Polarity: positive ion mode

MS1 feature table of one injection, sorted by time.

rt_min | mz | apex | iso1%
2.27 | 179.075 | 5.1e0 | -
2.28 | 111.978 | 8.1e0 | -
2.31 | 356.020 | 1.3e1 | -
2.31 | 187.147 | 5.1e0 | -
2.33 | 139.036 | 7.1e0 | -
2.33 | 389.223 | 7.1e0 | -
2.35 | 114.973 | 1.7e1 | -
2.38 | 171.993 | 7.1e0 | -
2.38 | 100.506 | 6.1e0 | -
2.38 | 117.965 | 5.1e0 | -
2.38 | 137.965 | 3.0e0 | -
2.38 | 286.881 | 2.0e0 | -
2.39 | 186.954 | 3.0e1 | -
2.41 | 156.967 | 1.4e1 | -
2.42 | 111.981 | 1.2e1 | -
2.43 | 115.965 | 1.3e1 | -
2.43 | 121.087 | 1.3e1 | -
2.43 | 100.510 | 8.1e0 | -
2.46 | 135.944 | 3.0e0 | -
2.46 | 138.961 | 2.0e0 | -
2.46 | 102.094 | 2.0e0 | -
2.48 | 186.959 | 3.2e1 | -
2.48 | 111.020 | 2.0e1 | -
2.49 | 159.965 | 1.5e1 | -
2.49 | 139.023 | 9.1e0 | -
2.49 | 202.954 | 7.1e0 | -
2.50 | 116.072 | 1.5e1 | -
2.51 | 110.018 | 7.1e0 | -
2.51 | 137.990 | 3.0e0 | -
2.52 | 171.037 | 1.6e1 | -
2.53 | 291.948 | 6.7e0 | -
2.53 | 398.176 | 2.0e0 | -
2.55 | 259.885 | 4.3e0 | -
2.55 | 186.957 | 3.0e1 | -
2.55 | 131.048 | 3.0e1 | -
2.56 | 114.074 | 4.1e0 | -
2.57 | 102.015 | 1.0e1 | -
2.58 | 157.998 | 1.4e1 | -
2.59 | 159.966 | 1.2e1 | -
2.59 | 116.064 | 3.0e0 | -
2.60 | 286.176 | 4.1e0 | -
2.60 | 298.084 | 3.0e0 | -
2.60 | 434.160 | 1.7e1 | -
2.60 | 362.200 | 1.2e1 | -
2.60 | 241.890 | 8.1e0 | -
2.60 | 151.949 | 2.0e0 | -
2.61 | 139.965 | 8.1e0 | -
2.62 | 139.995 | 4.1e0 | -
2.63 | 112.960 | 1.3e1 | -
2.63 | 332.190 | 1.3e1 | -
2.63 | 236.942 | 4.1e0 | -
2.64 | 100.510 | 9.0e0 | -
2.64 | 124.958 | 4.1e0 | -
2.64 | 106.995 | 3.0e0 | -
2.64 | 237.947 | 2.0e0 | -
2.65 | 369.999 | 2.4e1 | -
2.65 | 158.004 | 1.6e1 | -
2.66 | 110.015 | 7.1e0 | -
2.66 | 157.131 | 5.1e0 | -
2.66 | 217.106 | 2.6e1 | -
2.66 | 171.998 | 1.1e1 | -
2.66 | 180.074 | 3.0e0 | -
2.70 | 163.941 | 3.0e0 | -
2.71 | 233.150 | 1.6e1 | -
2.71 | 112.014 | 1.1e1 | -
2.71 | 115.963 | 7.3e0 | -
2.73 | 125.970 | 5.1e0 | -
2.74 | 130.965 | 3.7e1 | -
2.74 | 279.140 | 2.0e1 | 20
2.76 | 110.022 | 7.1e0 | -
2.77 | 112.019 | 8.2e0 | -
2.77 | 111.516 | 4.1e0 | -
2.78 | 102.013 | 7.4e0 | -
2.78 | 143.038 | 3.0e0 | -
2.78 | 423.239 | 2.0e0 | -
2.79 | 158.001 | 1.9e1 | -
2.80 | 720.198 | 2.0e0 | -
2.83 | 322.101 | 9.1e0 | -
2.83 | 149.032 | 5.1e0 | -
2.84 | 159.035 | 1.5e1 | -
2.84 | 115.964 | 1.1e1 | -
2.84 | 410.017 | 4.1e0 | -
2.85 | 114.973 | 1.7e1 | -
2.86 | 221.059 | 5.1e0 | -
2.86 | 139.027 | 3.0e0 | -
2.87 | 414.046 | 5.1e0 | -
2.87 | 102.093 | 3.0e0 | -
2.88 | 112.958 | 1.0e1 | -
2.90 | 344.190 | 6.1e0 | -
2.90 | 100.010 | 6.1e0 | -
2.90 | 137.962 | 2.0e0 | -
2.92 | 111.018 | 2.0e1 | -
2.92 | 158.003 | 1.8e1 | -
2.92 | 182.973 | 9.1e0 | -
2.92 | 137.051 | 2.0e0 | -
2.93 | 350.065 | 2.2e1 | -
2.93 | 171.996 | 9.1e0 | -
2.93 | 135.100 | 3.1e1 | -
2.93 | 116.076 | 5.1e0 | -
2.95 | 112.017 | 1.3e1 | -
